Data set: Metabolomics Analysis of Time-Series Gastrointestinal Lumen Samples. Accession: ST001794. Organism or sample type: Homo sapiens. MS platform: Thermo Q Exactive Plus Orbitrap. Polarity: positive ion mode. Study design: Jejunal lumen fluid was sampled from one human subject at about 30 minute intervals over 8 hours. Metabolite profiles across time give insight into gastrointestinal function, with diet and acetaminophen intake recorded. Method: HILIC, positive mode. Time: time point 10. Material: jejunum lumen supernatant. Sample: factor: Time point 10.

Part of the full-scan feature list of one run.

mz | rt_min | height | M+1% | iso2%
186.9815 | 9.84 | 5.9e5 | - | -
116.9722 | 9.84 | 2.9e5 | - | -
118.0654 | 9.86 | 1.8e6 | - | -
90.0918 | 9.87 | 1.8e6 | - | -
294.1491 | 9.87 | 5.6e5 | - | -
293.1717 | 9.88 | 7.6e5 | - | -
90.0916 | 9.88 | 2.0e6 | - | -
684.2578 | 9.88 | 1.2e6 | 31 | 4
139.1234 | 9.90 | 1.5e6 | - | -
408.2356 | 9.90 | 8.4e5 | 17 | -
243.1096 | 9.90 | 7.2e5 | - | -
461.2732 | 9.90 | 6.7e5 | 16 | -
204.1349 | 9.90 | 6.0e5 | - | -
232.1414 | 9.90 | 3.5e5 | - | -
270.1206 | 9.91 | 6.6e5 | 12 | -
335.0748 | 9.91 | 6.3e5 | - | -
276.1565 | 9.92 | 4.1e5 | 16 | -
118.0866 | 9.94 | 2.5e6 | - | -
90.0916 | 9.94 | 2.3e6 | - | -
102.1280 | 9.94 | 1.8e6 | - | -
251.1609 | 9.94 | 5.6e5 | - | -
275.1722 | 9.94 | 5.5e5 | - | -
337.1727 | 9.94 | 3.8e5 | 10 | -
598.2952 | 9.94 | 3.5e5 | 34 | -
118.0655 | 9.95 | 2.3e6 | - | -
75.1000 | 9.95 | 1.0e6 | - | -
327.1422 | 9.95 | 7.8e5 | - | -
262.1520 | 9.96 | 1.3e6 | 10 | -
684.2580 | 9.96 | 1.1e6 | 35 | -
691.2182 | 9.96 | 2.9e5 | - | -
214.0858 | 9.96 | 2.4e6 | - | -
122.0968 | 9.96 | 6.7e5 | 14 | -
118.0866 | 9.97 | 2.5e6 | - | -
234.1456 | 9.97 | 8.9e5 | 10 | -
427.1950 | 9.97 | 3.7e5 | 46 | -
77.0388 | 9.98 | 1.7e6 | - | -
214.0351 | 9.98 | 6.4e5 | 13 | -
788.3885 | 10.00 | 3.1e5 | 76 | -
214.1449 | 10.00 | 5.7e5 | - | -
214.0299 | 10.00 | 5.1e5 | - | -
